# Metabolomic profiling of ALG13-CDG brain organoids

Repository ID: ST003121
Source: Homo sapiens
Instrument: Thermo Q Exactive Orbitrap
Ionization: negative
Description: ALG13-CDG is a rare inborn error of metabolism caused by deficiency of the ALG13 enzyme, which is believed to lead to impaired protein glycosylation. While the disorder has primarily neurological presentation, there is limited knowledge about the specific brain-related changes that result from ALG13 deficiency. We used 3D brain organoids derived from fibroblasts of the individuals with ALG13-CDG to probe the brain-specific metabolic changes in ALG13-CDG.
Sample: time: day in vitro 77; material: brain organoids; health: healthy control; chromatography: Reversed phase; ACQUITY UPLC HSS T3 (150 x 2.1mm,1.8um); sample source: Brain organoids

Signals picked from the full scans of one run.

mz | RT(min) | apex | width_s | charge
158.939 | 35.48 | 6.1e6 | 19 | -
201.958 | 35.48 | 6.4e5 | 48 | -
119.035 | 35.49 | 3.1e6 | 7 | -
115.921 | 35.58 | 9.7e6 | 8 | -
158.939 | 35.60 | 5.9e6 | 11 | -
116.929 | 35.60 | 4.8e6 | 6 | -
87.045 | 35.61 | 5.5e6 | 12 | -
119.035 | 35.61 | 2.9e6 | 7 | -
130.944 | 35.63 | 4.4e6 | 3 | -
115.921 | 35.69 | 1.0e7 | 4 | -
115.921 | 35.72 | 1.1e7 | 6 | -
116.929 | 35.72 | 5.2e6 | 8 | -
119.035 | 35.72 | 3.0e6 | 3 | -
130.944 | 35.75 | 3.9e6 | 2 | 1
87.045 | 35.77 | 5.0e6 | 4 | -
119.035 | 35.80 | 3.0e6 | 6 | -
130.944 | 35.81 | 4.8e6 | 5 | -
115.921 | 35.85 | 1.0e7 | 2 | -
130.944 | 35.85 | 4.5e6 | 4 | -
235.978 | 35.85 | 6.7e5 | 3 | -
116.929 | 35.87 | 5.4e6 | 5 | -
119.035 | 35.89 | 3.1e6 | 5 | -
87.045 | 35.95 | 5.2e6 | 2 | -
236.971 | 35.96 | 7.8e6 | 54 | -
116.929 | 35.96 | 6.2e6 | 6 | -
119.035 | 35.96 | 3.7e6 | 8 | -
221.958 | 35.96 | 2.0e6 | 48 | -
87.045 | 35.97 | 5.0e6 | 5 | -
235.979 | 36.02 | 5.4e5 | 3 | -
116.929 | 36.04 | 6.2e6 | 2 | -
87.045 | 36.04 | 5.0e6 | 9 | -
130.944 | 36.04 | 4.5e6 | 5 | -
116.929 | 36.09 | 5.8e6 | 4 | -
119.035 | 36.09 | 3.4e6 | 2 | -
115.921 | 36.12 | 9.8e6 | 3 | -
235.979 | 36.16 | 7.4e5 | 2 | -
87.045 | 36.17 | 4.4e6 | 2 | -
116.929 | 36.19 | 6.2e6 | 6 | -
130.944 | 36.19 | 4.5e6 | 18 | -
119.035 | 36.19 | 3.6e6 | 4 | -
